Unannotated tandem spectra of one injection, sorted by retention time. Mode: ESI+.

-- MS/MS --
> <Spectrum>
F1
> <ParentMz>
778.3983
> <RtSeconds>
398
#mz,height
152.0707,24
188.0914,9
220.0373,10
313.2740,99
314.2774,20
514.2935,20
532.3035,100
533.3068,30
562.3135,16
580.3246,11

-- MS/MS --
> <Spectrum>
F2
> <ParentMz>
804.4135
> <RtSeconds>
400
#mz,height
152.0712,5
220.0372,22
250.0474,5
268.0578,4
337.2747,4
339.2896,100
340.2931,22
466.1316,5
558.3189,12
559.3237,4

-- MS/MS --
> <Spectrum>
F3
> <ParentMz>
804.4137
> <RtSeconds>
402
#mz,height
152.0700,3
220.0369,25
250.0468,5
337.2732,7
339.2893,100
340.2934,22
466.1327,4
556.3004,3
558.3190,14
559.3238,5

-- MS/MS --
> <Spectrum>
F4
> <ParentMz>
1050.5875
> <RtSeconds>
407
#mz,height
216.0619,3
306.2791,4
337.2736,93
338.2766,19
417.2373,4
460.2832,19
461.2866,5
478.2926,100
479.2974,28
480.2971,4

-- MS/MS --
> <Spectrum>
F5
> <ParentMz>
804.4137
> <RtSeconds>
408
#mz,height
152.0708,13
220.0369,9
339.2896,81
340.2929,20
540.3079,17
558.3193,100
559.3225,32
588.3291,15
606.3376,9
804.4100,9

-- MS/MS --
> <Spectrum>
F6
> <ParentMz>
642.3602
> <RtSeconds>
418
#mz,height
140.0704,9
152.0705,14
188.0914,42
206.1010,9
339.2888,100
340.2924,28
540.3088,12
558.3173,41
559.3232,13
606.3344,9

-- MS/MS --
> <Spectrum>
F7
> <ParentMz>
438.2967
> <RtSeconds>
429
#mz,height
95.0861,5
98.9856,11
155.0097,18
266.2823,100
267.2856,16
284.2946,22
285.2950,6
337.2704,15
364.2518,5
438.2986,7

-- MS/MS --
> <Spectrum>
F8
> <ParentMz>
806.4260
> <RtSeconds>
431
#mz,height
152.0701,25
220.0365,11
341.3036,81
342.3064,19
522.3553,11
542.3218,15
544.3339,11
560.3320,100
561.3361,30
590.3422,14

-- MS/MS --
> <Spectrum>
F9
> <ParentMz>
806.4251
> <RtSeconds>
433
#mz,height
184.0728,13
220.0366,18
339.2887,27
341.3024,91
342.3087,19
542.3213,19
558.3173,14
560.3321,100
561.3358,32
590.3410,14

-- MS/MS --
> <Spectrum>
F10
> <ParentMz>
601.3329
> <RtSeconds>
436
#mz,height
123.1185,4
133.0839,3
242.2822,13
284.2969,4
285.2795,6
339.2867,19
340.2936,7
341.3032,100
342.3050,25
599.5434,5

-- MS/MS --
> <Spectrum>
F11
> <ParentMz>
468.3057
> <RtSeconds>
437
#mz,height
98.9848,16
155.0095,20
173.0174,4
184.0742,34
242.2872,5
293.3057,4
296.2903,12
297.2999,5
327.2877,100
328.2904,32

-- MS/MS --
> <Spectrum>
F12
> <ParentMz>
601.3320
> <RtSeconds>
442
#mz,height
98.9842,4
155.0100,13
173.0204,3
341.3036,100
342.3068,25

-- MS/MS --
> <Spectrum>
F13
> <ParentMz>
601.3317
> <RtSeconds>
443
#mz,height
98.9840,4
155.0096,14
173.0199,3
341.3032,100
342.3070,25
343.3093,3

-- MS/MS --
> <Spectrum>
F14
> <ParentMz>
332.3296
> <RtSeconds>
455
#mz,height
91.0547,48
240.2670,92
241.2705,15
312.3221,4
332.3296,100

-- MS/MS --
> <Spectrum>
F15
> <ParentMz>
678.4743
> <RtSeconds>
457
#mz,height
89.0600,30
133.0851,92
165.0898,22
177.1104,40
247.2039,86
248.2069,16
291.2299,100
292.2331,22
661.4472,39
678.4736,48

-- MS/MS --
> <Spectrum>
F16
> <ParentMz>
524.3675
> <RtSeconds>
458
#mz,height
86.0969,3
104.1068,21
124.9993,6
184.0720,100
185.0753,7
258.1082,3
341.3026,5
506.3571,5
524.3675,26

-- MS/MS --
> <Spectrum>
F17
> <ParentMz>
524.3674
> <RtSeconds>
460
#mz,height
86.0969,4
104.1069,21
124.9990,6
184.0719,100
185.0750,6
258.1079,3
341.3024,5
506.3566,5
524.3672,23

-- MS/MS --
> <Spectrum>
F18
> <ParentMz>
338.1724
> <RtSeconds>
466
#mz,height
105.0337,28
159.1039,5
187.0969,4
188.1059,100
189.1083,11
216.1364,56
217.1402,9
218.1151,8
283.2606,47

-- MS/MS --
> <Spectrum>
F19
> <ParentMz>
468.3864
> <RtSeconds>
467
#mz,height
89.0600,20
133.0853,17
155.0107,10
184.0714,32
283.1712,15
294.3129,100
295.3179,17
312.3247,29
465.3085,14
466.3073,63

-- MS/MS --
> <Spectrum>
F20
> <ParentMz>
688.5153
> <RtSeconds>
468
#mz,height
89.0594,14
133.0854,33
169.1914,5
177.1109,13
184.0721,100
185.0749,5
221.1364,4
257.2466,6
671.4894,9
688.5161,11

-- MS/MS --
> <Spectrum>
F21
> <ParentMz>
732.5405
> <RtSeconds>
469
#mz,height
89.0603,28
133.0845,56
177.1103,24
184.0712,97
265.1613,8
305.2453,8
405.1635,100
406.1693,31
716.5214,8
732.5358,15

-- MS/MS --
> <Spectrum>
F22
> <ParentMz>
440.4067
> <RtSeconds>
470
#mz,height
102.0911,13
123.1168,4
184.0740,6
283.2613,64
284.2672,13
300.2883,15
340.2603,3
340.3186,100
341.3247,25
440.4061,57

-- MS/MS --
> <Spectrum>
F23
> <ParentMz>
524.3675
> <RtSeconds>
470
#mz,height
86.0971,4
104.1067,19
124.9979,5
184.0715,100
185.0760,7
339.2873,5
341.3019,7
521.3420,8
522.3468,9
524.3665,14

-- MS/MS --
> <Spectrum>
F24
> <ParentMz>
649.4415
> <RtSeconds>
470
#mz,height
133.0849,15
184.0705,22
226.1417,26
244.1521,46
261.2190,13
305.2448,18
339.2888,13
508.3960,100
509.3980,28
649.4441,75

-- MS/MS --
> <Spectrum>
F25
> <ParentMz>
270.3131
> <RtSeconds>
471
#mz,height
85.1001,4
95.0848,5
182.0959,11
270.3121,100

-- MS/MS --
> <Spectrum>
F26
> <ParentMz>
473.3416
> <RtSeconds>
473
#mz,height
121.0633,7
147.1167,2
165.0904,3
184.0710,13
209.1173,2
261.2184,4
305.2394,3
315.1772,5
337.2717,9
473.3407,100

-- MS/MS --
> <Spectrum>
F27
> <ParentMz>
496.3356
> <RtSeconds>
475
#mz,height
104.1068,22
124.9981,6
184.0717,100
185.0749,4
311.1891,4
313.2708,6
355.3171,4
413.3205,4
478.3260,3
496.3338,15

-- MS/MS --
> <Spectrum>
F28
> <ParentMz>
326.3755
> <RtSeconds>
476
#mz,height
121.1024,1
184.2031,2
186.2204,22
187.2234,3
326.3754,100

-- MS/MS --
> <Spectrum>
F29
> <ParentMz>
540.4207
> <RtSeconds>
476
#mz,height
102.0917,5
123.1163,16
283.2601,27
284.2650,7
300.2863,4
340.3177,100
341.3208,24
366.3343,6
367.3222,4
540.4211,28

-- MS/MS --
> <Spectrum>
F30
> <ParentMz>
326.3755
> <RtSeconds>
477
#mz,height
184.2043,2
186.2205,18
187.2224,2
326.3754,100

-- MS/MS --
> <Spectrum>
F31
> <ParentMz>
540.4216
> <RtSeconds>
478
#mz,height
104.1068,7
123.1149,14
184.0720,37
283.2602,29
284.2625,8
340.3181,100
341.3203,26
366.3314,7
538.3799,12
540.4200,24

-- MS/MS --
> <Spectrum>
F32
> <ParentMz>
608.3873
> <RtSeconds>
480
#mz,height
109.0998,10
155.1046,5
173.1159,6
184.0713,100
185.0741,8
239.2338,4
270.3116,10
467.3680,74
468.3709,21
469.3788,5

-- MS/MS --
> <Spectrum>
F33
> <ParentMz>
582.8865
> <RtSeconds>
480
#mz,height
89.0599,48
133.0841,100
148.0769,66
155.0068,34
177.1098,54
184.0702,58
270.3118,79
302.2428,65
439.3374,47
501.3748,53

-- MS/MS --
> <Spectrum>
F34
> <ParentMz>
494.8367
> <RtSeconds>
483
#mz,height
89.0603,18
104.1063,24
133.0859,30
140.0675,7
144.0775,6
177.1107,12
184.0718,100
185.0750,5
313.2660,6
333.1852,7

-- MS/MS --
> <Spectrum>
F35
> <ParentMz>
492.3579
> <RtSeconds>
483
#mz,height
89.0601,17
102.0687,6
104.1065,15
124.9959,7
133.0842,29
177.1100,22
184.0712,100
185.0724,6
221.1378,6
333.1813,10

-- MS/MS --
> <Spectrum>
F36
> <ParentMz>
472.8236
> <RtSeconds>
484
#mz,height
89.0594,62
102.0684,20
124.0807,18
133.0833,100
144.0739,16
177.1126,50
184.0702,34
289.1585,16
333.1830,23
377.2121,16

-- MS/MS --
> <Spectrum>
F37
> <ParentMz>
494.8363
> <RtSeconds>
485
#mz,height
86.0976,4
104.1067,16
124.9989,6
184.0712,100
313.2704,8
478.3230,3

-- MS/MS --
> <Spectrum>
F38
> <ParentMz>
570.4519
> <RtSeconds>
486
#mz,height
89.0597,40
133.0847,100
134.0881,7
177.1098,39
221.1370,8
270.3140,10
313.2720,21
327.1971,10
371.2251,65
372.2259,10

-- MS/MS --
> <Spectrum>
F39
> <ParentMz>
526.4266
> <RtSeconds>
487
#mz,height
89.0598,40
104.1060,21
133.0852,84
177.1106,27
184.0711,100
185.0738,9
327.1973,41
328.2019,9
341.2997,14
524.3650,15

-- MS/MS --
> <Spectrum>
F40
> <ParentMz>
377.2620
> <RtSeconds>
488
#mz,height
119.0826,4
131.0005,5
133.1030,5
149.0121,6
337.2025,11
338.2059,6
377.2630,100

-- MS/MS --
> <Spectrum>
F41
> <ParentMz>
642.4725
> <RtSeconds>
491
#mz,height
133.0844,6
255.2290,100
256.2326,18
270.3128,7

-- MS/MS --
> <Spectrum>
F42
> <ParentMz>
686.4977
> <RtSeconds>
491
#mz,height
89.0593,5
133.0859,9
177.1104,4
184.0714,23
255.2292,100
256.2323,23
270.3134,20
309.2755,5
499.3944,6

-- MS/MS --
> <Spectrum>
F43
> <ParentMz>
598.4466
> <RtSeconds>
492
#mz,height
133.0853,4
184.0715,4
255.2289,100
256.2325,20

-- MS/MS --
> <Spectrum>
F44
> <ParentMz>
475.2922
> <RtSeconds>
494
#mz,height
251.0434,99
252.0476,13
307.1054,100
308.1100,23
363.1682,92
364.1712,24
419.2299,8
472.3290,5

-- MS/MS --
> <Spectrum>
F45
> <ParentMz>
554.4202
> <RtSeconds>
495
#mz,height
89.0605,3
133.0854,3
184.0709,11
255.2287,100
256.2327,15
270.3120,6
369.3323,3

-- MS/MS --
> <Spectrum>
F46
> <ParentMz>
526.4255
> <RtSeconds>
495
#mz,height
89.0593,10
104.1062,23
133.0845,17
177.1094,6
184.0715,100
185.0742,12
339.2843,8
341.3034,15
506.3496,6
524.3650,19

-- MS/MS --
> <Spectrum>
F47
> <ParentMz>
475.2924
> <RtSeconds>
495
#mz,height
147.1158,3
251.0437,88
252.0468,13
307.1062,100
308.1096,16
363.1678,86
364.1702,19
419.2304,8
472.3275,9

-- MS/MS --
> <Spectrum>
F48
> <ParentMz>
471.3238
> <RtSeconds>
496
#mz,height
147.1149,4
184.0708,4
251.0439,91
252.0469,7
307.1055,100
308.1096,4
363.1673,96
364.1712,5
419.2304,7
471.3239,35

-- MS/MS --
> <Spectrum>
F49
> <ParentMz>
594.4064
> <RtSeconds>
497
#mz,height
184.0711,100
185.0743,8
592.3725,19
592.8729,10
594.4054,4

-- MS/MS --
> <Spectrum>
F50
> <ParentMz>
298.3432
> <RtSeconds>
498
#mz,height
116.1082,1
184.0724,4
256.2603,38
257.2654,9
264.2616,3
298.3436,100

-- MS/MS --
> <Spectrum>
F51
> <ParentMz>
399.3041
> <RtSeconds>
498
#mz,height
124.9983,3
159.1160,3
184.0713,11
219.0625,7
311.2969,7
399.3041,100

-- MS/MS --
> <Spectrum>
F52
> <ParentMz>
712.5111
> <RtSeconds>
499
#mz,height
133.0847,6
177.1095,4
281.2438,100
282.2475,20
367.2410,32
368.2444,7
712.5112,3

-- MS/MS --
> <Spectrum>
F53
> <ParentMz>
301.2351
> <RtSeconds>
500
#mz,height
86.0975,7
124.9988,16
184.0707,60
186.0726,5
258.2712,5
264.2647,43
265.2697,12
298.3413,29
299.3462,100

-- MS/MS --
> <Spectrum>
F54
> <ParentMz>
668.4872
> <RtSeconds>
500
#mz,height
133.0846,5
281.2445,100
282.2479,20

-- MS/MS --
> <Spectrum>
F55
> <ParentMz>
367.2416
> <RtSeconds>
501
#mz,height
184.0717,13
306.2781,6
309.2742,33
310.2810,5
365.0999,100
367.2446,10

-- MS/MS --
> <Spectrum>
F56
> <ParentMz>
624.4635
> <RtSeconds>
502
#mz,height
281.2453,43
282.2485,9
477.9863,4
540.0015,10
558.0123,4
622.0240,100

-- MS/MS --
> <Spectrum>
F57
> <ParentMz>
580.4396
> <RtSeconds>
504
#mz,height
133.0846,4
184.0727,4
281.2454,100
282.2492,20
283.2585,6
578.3447,4

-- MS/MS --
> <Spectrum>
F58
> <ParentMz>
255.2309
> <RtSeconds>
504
#mz,height
95.0857,50
116.1045,46
121.1023,41
125.0969,36
135.1128,44
139.1073,35
149.1320,100

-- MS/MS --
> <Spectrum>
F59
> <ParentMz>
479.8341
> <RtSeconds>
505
#mz,height
89.0612,13
133.0860,24
144.0774,10
177.1129,15
184.0728,17
308.2961,12
337.2709,58
339.2882,100
340.2906,26
341.3026,14

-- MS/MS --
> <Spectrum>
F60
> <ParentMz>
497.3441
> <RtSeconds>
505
#mz,height
86.0978,1
104.1073,4
124.9971,1
184.0731,18
185.0790,1
281.2419,1
313.2727,1
314.2799,1
478.3336,1
497.3441,100

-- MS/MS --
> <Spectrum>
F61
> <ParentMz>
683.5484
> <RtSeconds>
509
#mz,height
184.0756,3
269.2495,7
353.2684,100
354.2720,21
495.4077,24
496.4102,11

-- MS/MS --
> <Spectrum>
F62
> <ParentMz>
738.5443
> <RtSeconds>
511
#mz,height
89.0615,3
133.0874,8
177.1143,4
307.2661,100
308.2697,23
379.2857,31
380.2891,8
738.5428,4

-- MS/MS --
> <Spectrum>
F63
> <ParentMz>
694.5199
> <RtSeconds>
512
#mz,height
89.0622,3
133.0882,6
307.2674,100
308.2706,22

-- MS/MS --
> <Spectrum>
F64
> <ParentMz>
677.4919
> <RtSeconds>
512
#mz,height
89.0615,3
133.0879,6
184.0763,6
283.2649,5
307.2672,100
308.2708,24
309.2752,4
495.4125,4
677.4904,84

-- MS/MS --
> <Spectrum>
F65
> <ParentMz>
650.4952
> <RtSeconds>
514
#mz,height
133.0884,5
307.2687,100
308.2720,21

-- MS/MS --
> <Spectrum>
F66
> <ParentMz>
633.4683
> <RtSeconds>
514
#mz,height
184.0766,100
185.0802,7
283.2672,4
307.2684,48
308.2720,11
495.4123,10
633.4658,33

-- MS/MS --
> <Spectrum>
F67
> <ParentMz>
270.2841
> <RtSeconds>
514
#mz,height
84.0846,1
88.0785,3
102.0940,7
116.1101,4
130.1275,1
200.2024,1
228.2360,18
229.2378,3
252.2751,2
270.2836,100

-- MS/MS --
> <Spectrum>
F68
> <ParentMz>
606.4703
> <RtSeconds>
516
#mz,height
133.0889,5
184.0773,36
307.2696,100
308.2725,23

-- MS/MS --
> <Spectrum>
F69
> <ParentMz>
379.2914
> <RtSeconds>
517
#mz,height
149.0211,5
159.1201,3
339.2293,11
340.2331,7
357.2357,6
379.2898,100

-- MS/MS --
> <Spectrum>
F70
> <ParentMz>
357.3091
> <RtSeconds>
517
#mz,height
81.0734,33
83.0887,28
95.0890,59
109.1047,46
121.1046,91
135.1199,100
149.1360,55
247.2481,55
265.2596,72
339.2982,41

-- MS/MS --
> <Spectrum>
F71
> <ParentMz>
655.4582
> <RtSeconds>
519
#mz,height
89.0626,1
133.0904,1
184.0786,11
185.0820,1
307.2734,2
308.2775,3
309.2845,3
310.2868,1
311.3020,1
655.4587,100

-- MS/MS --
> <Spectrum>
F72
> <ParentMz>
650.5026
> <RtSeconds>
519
#mz,height
133.0899,7
184.0788,23
185.0818,4
307.2724,100
308.2758,22
309.2859,7
646.9097,12
647.4094,11
647.9152,4

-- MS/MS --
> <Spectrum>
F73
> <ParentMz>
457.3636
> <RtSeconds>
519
#mz,height
133.1068,2
163.1588,2
184.0784,5
283.2666,3
307.2722,3
313.2833,3
455.3469,25
457.3645,100

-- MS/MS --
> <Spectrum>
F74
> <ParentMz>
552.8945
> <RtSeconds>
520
#mz,height
89.0636,33
119.0888,22
133.0888,100
144.0804,25
166.0929,17
177.1152,64
184.0771,23
188.1085,15
221.1434,18
377.2262,26

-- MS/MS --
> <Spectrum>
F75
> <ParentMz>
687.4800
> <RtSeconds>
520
#mz,height
89.0632,2
133.0893,3
177.1163,2
184.0771,26
185.0821,1
295.2707,4
296.2737,5
309.2867,5
685.4756,2
687.4796,100

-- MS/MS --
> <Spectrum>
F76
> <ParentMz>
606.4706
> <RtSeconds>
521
#mz,height
133.0891,6
184.0774,26
307.2694,100
308.2727,24
309.2827,14
310.2867,4
602.8779,26
603.3793,38
603.8809,10
604.3899,5

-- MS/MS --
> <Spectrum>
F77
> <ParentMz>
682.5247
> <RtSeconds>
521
#mz,height
133.0889,6
184.0775,100
185.0789,21
295.2689,73
296.2730,16
309.2844,4
539.4471,3
679.4838,15
680.4802,5

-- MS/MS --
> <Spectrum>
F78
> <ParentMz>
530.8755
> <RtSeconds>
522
#mz,height
89.0616,27
119.0870,100
133.0675,18
133.0881,54
144.0795,20
177.1139,27
220.0414,15
295.2666,23
309.2834,18
333.1940,16

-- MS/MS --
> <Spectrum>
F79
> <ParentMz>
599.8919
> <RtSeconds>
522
#mz,height
89.0624,7
133.0883,9
295.2648,4
296.2738,5
297.2730,6
309.2816,100
310.2849,22
311.2923,3
339.2936,5
341.3087,9

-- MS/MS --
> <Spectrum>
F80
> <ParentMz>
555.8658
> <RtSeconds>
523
#mz,height
89.0609,4
121.1022,3
133.0875,6
265.2557,5
309.2820,100
310.2856,20

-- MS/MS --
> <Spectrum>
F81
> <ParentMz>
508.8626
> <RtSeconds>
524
#mz,height
89.0615,12
133.0867,9
144.0762,5
177.1163,8
184.0738,9
221.1388,5
295.2662,100
296.2694,28
309.2798,29
310.2837,5

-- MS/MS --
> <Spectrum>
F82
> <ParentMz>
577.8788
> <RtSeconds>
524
#mz,height
89.0614,4
133.0872,9
177.1141,5
295.2653,7
309.2815,100
310.2852,20
311.2886,4

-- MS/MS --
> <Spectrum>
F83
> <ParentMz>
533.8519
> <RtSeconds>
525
#mz,height
89.0606,5
133.0875,9
135.1203,4
184.0740,4
220.0399,4
295.2676,12
309.2819,100
310.2854,26
391.2015,3
397.3684,6

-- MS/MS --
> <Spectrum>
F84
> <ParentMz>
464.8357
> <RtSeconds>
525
#mz,height
89.0619,16
102.0927,12
133.0873,26
177.1141,18
295.2668,42
296.2719,17
311.2968,60
328.3244,12
368.3567,100
369.3609,13

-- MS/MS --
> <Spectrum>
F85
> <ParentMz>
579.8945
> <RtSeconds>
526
#mz,height
89.0610,8
133.0876,11
144.0793,3
177.1137,5
184.0738,4
283.2662,5
295.2673,3
309.2817,100
310.2853,25
311.2903,4

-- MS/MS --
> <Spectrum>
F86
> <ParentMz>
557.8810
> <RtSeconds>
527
#mz,height
89.0622,5
133.0882,8
177.1152,5
307.2652,3
309.2821,100
310.2855,21
311.2923,3
349.1851,4
555.3940,11

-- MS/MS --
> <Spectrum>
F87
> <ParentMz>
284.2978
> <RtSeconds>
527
#mz,height
88.0773,13
134.0951,6
210.1318,4
242.2531,5
282.2235,22
282.2822,12
284.2979,100

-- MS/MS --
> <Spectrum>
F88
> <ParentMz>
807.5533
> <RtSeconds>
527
#mz,height
133.0885,1
184.0755,23
185.0788,1
283.2662,8
284.2695,7
285.2732,2
339.2925,2
547.4424,1
804.5978,1
807.5520,100

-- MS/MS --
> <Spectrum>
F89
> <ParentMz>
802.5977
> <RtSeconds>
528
#mz,height
89.0615,6
133.0872,11
177.1136,6
184.0754,16
283.2661,100
284.2694,20
337.2760,4
339.2924,3
802.5986,7

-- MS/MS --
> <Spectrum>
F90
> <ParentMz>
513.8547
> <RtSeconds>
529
#mz,height
89.0612,5
133.0882,6
135.1188,4
177.1142,3
265.2572,5
309.2823,100
310.2853,23
511.3676,5

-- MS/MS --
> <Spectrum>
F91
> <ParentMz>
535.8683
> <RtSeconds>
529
#mz,height
89.0614,4
95.0886,5
133.0871,7
142.0288,7
184.0731,9
283.2679,12
309.2819,100
310.2850,22
311.2957,7
397.3714,15

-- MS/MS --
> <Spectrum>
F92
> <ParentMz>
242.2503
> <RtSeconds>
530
#mz,height
70.0702,5
84.0831,14
97.1011,7
196.2088,5
224.2377,17
225.2441,5
242.2496,100

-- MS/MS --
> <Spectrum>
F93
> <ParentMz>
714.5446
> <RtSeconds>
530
#mz,height
89.0614,4
133.0877,10
177.1138,4
184.0754,6
283.2659,100
284.2695,21
311.2987,9
714.5437,3

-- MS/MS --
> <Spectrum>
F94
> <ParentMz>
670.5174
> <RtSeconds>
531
#mz,height
133.0876,5
184.0753,4
283.2659,100
284.2696,21

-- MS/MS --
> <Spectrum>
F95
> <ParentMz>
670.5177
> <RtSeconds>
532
#mz,height
89.0618,4
133.0877,8
184.0751,16
283.2662,100
284.2700,21
311.2968,9

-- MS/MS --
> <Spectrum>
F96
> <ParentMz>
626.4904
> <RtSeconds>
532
#mz,height
133.0876,4
184.0754,30
185.0787,7
283.2662,100
284.2701,21
623.0388,5

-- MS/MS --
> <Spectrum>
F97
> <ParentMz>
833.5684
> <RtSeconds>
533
#mz,height
133.0874,1
184.0751,2
309.2820,9
310.2854,8
311.2886,2
829.6150,1
830.6201,1
833.5682,100

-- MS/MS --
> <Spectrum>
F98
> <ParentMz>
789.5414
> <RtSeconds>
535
#mz,height
133.0876,1
184.0751,3
309.2819,6
310.2854,6
311.2881,2
786.5930,1
789.5419,100

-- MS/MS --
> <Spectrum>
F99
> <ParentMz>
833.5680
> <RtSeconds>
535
#mz,height
133.0868,1
184.0753,11
185.0780,1
309.2822,10
310.2857,9
311.2893,3
651.4678,1
830.5548,1
830.6177,1
833.5679,100

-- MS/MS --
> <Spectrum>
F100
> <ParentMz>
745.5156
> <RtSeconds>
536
#mz,height
309.2824,3
310.2857,4
311.2885,2
745.5158,100

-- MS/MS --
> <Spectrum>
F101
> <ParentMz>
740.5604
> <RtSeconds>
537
#mz,height
133.0875,7
177.1143,3
309.2824,100
310.2856,22
740.5603,5

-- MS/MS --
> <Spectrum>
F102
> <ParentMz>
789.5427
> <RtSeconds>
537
#mz,height
184.0754,32
185.0785,2
309.2827,8
310.2856,8
311.2888,2
789.5431,100

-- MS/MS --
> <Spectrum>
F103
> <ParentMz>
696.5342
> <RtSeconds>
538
#mz,height
133.0877,5
309.2826,100
310.2860,22

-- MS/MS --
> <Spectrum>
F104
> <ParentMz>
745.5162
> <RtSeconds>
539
#mz,height
184.0756,15
185.0785,1
309.2822,4
310.2852,5
311.2891,2
589.4883,1
728.5308,2
729.5381,1
745.5155,100

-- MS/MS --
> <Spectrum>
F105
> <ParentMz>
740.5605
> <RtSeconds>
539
#mz,height
133.0873,7
184.0757,3
309.2823,100
310.2854,20

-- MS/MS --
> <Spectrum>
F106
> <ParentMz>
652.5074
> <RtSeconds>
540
#mz,height
133.0876,4
309.2826,100
310.2859,22

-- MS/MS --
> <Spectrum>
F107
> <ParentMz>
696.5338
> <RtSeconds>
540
#mz,height
133.0879,5
309.2825,100
310.2858,21

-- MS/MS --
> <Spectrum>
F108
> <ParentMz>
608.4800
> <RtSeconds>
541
#mz,height
309.2824,100
310.2858,22

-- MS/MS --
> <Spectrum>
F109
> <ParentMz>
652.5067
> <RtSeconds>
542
#mz,height
133.0880,3
184.0755,100
185.0784,21
186.0801,4
309.2822,83
310.2858,18
649.4710,5

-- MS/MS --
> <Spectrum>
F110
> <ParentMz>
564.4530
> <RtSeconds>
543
#mz,height
309.2820,100
310.2853,23

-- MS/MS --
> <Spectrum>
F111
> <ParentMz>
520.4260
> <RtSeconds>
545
#mz,height
184.0756,8
309.2817,100
310.2852,22

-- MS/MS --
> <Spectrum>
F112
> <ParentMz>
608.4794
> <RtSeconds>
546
#mz,height
309.2818,100
310.2850,22

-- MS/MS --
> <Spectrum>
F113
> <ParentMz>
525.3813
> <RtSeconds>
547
#mz,height
184.0753,4
523.3647,25
525.3811,100

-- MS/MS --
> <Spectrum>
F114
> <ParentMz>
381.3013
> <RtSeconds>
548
#mz,height
107.0902,7
109.1025,15
184.0748,9
359.2495,5
381.3004,100

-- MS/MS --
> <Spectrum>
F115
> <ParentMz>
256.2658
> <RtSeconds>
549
#mz,height
69.0724,2
70.0676,4
83.0875,4
84.0828,9
97.1024,3
98.0991,3
196.2080,2
238.2546,16
239.2595,4
256.2658,100

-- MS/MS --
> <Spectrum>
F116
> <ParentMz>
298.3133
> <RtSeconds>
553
#mz,height
74.0640,3
256.2666,44
257.2687,8
258.2744,2
296.2951,5
298.3136,100

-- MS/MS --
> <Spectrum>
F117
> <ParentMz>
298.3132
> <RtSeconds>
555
#mz,height
88.0777,1
102.0926,4
116.1089,3
130.1242,1
238.2558,2
256.2663,31
257.2695,7
280.3005,1
298.3132,100

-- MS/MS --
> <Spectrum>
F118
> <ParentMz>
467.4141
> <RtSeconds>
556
#mz,height
81.0723,7
85.1025,15
95.0876,29
109.1029,14
137.1348,12
155.1452,29
184.0730,6
239.2394,6
297.2813,10
467.4167,100

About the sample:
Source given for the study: food metagenome
Acquired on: maXis
Material: Infant_formula_NFS
Setting: liquid
Extract: ethanol-water (9:1)
Method: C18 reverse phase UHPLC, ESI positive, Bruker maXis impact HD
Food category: food_source_plant
Title: GFOP - Food - Beverage - Data set 1
Repository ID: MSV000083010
